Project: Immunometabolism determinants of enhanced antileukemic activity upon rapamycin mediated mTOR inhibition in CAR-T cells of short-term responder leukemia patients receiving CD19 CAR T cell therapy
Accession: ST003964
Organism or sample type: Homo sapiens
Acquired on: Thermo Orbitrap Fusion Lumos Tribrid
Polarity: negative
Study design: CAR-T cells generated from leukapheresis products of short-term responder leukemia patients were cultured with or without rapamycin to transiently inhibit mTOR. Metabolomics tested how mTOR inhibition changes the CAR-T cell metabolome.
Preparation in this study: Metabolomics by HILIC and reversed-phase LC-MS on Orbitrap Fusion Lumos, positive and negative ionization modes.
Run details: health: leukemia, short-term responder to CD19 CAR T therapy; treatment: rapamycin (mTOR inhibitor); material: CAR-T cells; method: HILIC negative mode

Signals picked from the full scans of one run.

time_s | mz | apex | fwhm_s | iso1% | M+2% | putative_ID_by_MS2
3 | 257.8192 | 1.1e6 | 1 | - | - |
4 | 141.0169 | 1.9e7 | 4 | - | - |
4 | 101.0609 | 1.9e6 | 3 | 5 | - | C5H9O2-
4 | 223.0201 | 9.1e5 | 3 | - | - |
4 | 73.0295 | 9.0e5 | 56 | - | - |
4 | 248.9733 | 8.6e5 | 8 | - | - |
4 | 305.0232 | 5.9e5 | 2 | 7 | - |
4 | 87.0088 | 5.7e5 | 91 | - | - | C3H3O3-
4 | 255.2330 | 9.8e6 | 5 | 17 | 1 |
4 | 112.9857 | 7.6e6 | 2 | - | - |
4 | 365.2673 | 1.2e6 | 3 | 21 | - |
4 | 337.2362 | 9.9e5 | 3 | 19 | - |
4 | 119.0170 | 7.2e5 | 2 | - | - |
4 | 227.2017 | 6.6e5 | 3 | 14 | - |
4 | 121.0444 | 6.4e5 | 12 | - | - |
5 | 146.9660 | 2.1e6 | 5 | - | - |
5 | 143.9914 | 5.6e5 | 8 | - | - |
5 | 158.9391 | 9.1e6 | 13 | - | - |
5 | 117.9287 | 2.5e6 | 6 | - | - |
5 | 115.0037 | 6.0e5 | 13 | 8 | - |
5 | 201.9061 | 5.8e5 | 7 | - | - |
6 | 155.0018 | 1.7e6 | 6 | - | - |
6 | 114.9341 | 1.1e6 | 54 | - | - |
6 | 234.9759 | 6.4e5 | 16 | - | - |
8 | 112.9857 | 8.7e6 | 3 | - | - |
8 | 96.9696 | 2.0e6 | 6 | - | - |
8 | 217.0030 | 1.0e6 | 16 | 7 | - |
9 | 78.9591 | 9.3e5 | 16 | - | - |
9 | 116.9286 | 1.6e7 | 2 | - | - |
9 | 141.0171 | 5.9e6 | 2 | - | - |
9 | 75.0088 | 6.0e5 | 54 | - | - |
11 | 134.8947 | 6.8e5 | 13 | - | - |
14 | 156.9124 | 6.3e5 | 427 | - | - |
14 | 112.9858 | 1.0e7 | 6 | - | - |
17 | 155.0018 | 1.9e6 | 10 | - | - |
18 | 158.9391 | 8.1e6 | 3 | - | - |
23 | 158.9391 | 8.4e6 | 5 | - | - |
23 | 117.9287 | 1.5e6 | 5 | - | - |
26 | 117.9287 | 1.5e6 | 9 | - | - |
29 | 89.0244 | 9.2e5 | 59 | - | - | C3H5O3-
30 | 158.9391 | 9.0e6 | 8 | - | - |
32 | 155.0018 | 1.9e6 | 3 | - | - |
35 | 112.9857 | 1.2e7 | 24 | - | - | C2F3O2-
35 | 141.0171 | 2.7e6 | 4 | - | - |
35 | 85.0044 | 1.1e6 | 3 | - | - | C2HN2O2-
35 | 102.0098 | 6.5e5 | 3 | - | - |
35 | 158.9391 | 1.0e7 | 9 | - | - |
35 | 134.8947 | 6.0e5 | 25 | - | - |
37 | 155.0018 | 2.0e6 | 6 | - | - |
38 | 159.9392 | 1.2e6 | 42 | - | - |
41 | 158.9391 | 1.0e7 | 5 | - | - |
46 | 298.9429 | 2.1e6 | 3 | 5 | 4 |
48 | 155.0018 | 2.0e6 | 5 | - | - |
48 | 119.0170 | 1.2e6 | 52 | - | - |
52 | 134.0473 | 7.7e5 | 49 | - | - | Adenine, C5H5N5 [M-H]-
53 | 155.0018 | 2.0e6 | 7 | - | - |
53 | 158.9391 | 1.1e7 | 13 | - | - |
53 | 134.8947 | 5.8e5 | 9 | - | - |
55 | 421.2269 | 6.6e5 | 3 | 20 | - |
56 | 187.0071 | 7.8e5 | 3 | - | - |
56 | 473.2826 | 3.7e6 | 3 | 29 | 5 | C28H42O4P-
56 | 279.1635 | 9.1e5 | 3 | 13 | - | C13H27O4S-
57 | 265.1478 | 5.7e6 | 3 | 13 | 5 |
57 | 465.3044 | 2.3e6 | 3 | 31 | - |
57 | 91.0221 | 1.0e6 | 2 | - | - |
59 | 165.0409 | 1.1e7 | 7 | 4 | 7 |
59 | 149.0096 | 2.4e6 | 4 | 3 | 7 |
59 | 166.0404 | 1.1e6 | 6 | - | - |
59 | 77.2574 | 7.2e5 | 2 | - | - |
60 | 119.0170 | 1.2e6 | 4 | - | - |
60 | 678.2972 | 1.1e6 | 5 | 35 | 8 |
60 | 695.3116 | 3.5e7 | 5 | 39 | 9 |
60 | 77.2576 | 9.7e5 | 4 | - | - |
61 | 299.0264 | 1.2e6 | 6 | 21 | 16 |
61 | 73.0295 | 8.3e5 | 4 | - | - |
61 | 179.0382 | 6.2e5 | 61 | 9 | - | C6H11O4S-
62 | 250.1449 | 9.0e5 | 3 | 14 | - |
62 | 447.0642 | 5.6e5 | 4 | 37 | 23 |
62 | 339.1999 | 8.0e6 | 4 | 20 | 4 |
62 | 233.1547 | 1.6e6 | 4 | 16 | - |
62 | 698.2866 | 6.4e5 | 4 | 38 | - |
62 | 225.0077 | 6.3e5 | 5 | - | - |
63 | 325.1843 | 2.1e7 | 3 | 19 | 4 |
63 | 313.0785 | 9.9e6 | 7 | 22 | 14 |
63 | 297.0471 | 4.6e6 | 5 | 21 | 14 |
63 | 91.0221 | 3.1e6 | 7 | 4 | - |
63 | 671.2683 | 2.0e6 | 3 | 34 | 30 |
63 | 373.0452 | 1.8e6 | 4 | 27 | 16 |
63 | 119.0350 | 1.3e6 | 467 | - | - |
63 | 583.1872 | 1.2e6 | 3 | 30 | - |
63 | 655.4223 | 1.1e6 | 4 | 43 | 10 |
63 | 93.0014 | 1.1e6 | 7 | - | - |
63 | 671.4173 | 9.5e5 | 3 | 38 | - |
63 | 74.9908 | 8.8e5 | 7 | - | - |
63 | 311.1687 | 2.2e7 | 3 | 19 | 4 | C17H27O3S-
63 | 741.3544 | 1.1e6 | 3 | 40 | 11 |
63 | 172.9579 | 9.2e5 | 4 | - | - |
63 | 706.6358 | 6.2e5 | 3 | 49 | - |
63 | 361.1576 | 5.7e5 | 3 | 29 | - |
63 | 687.4119 | 5.7e5 | 4 | 46 | - |
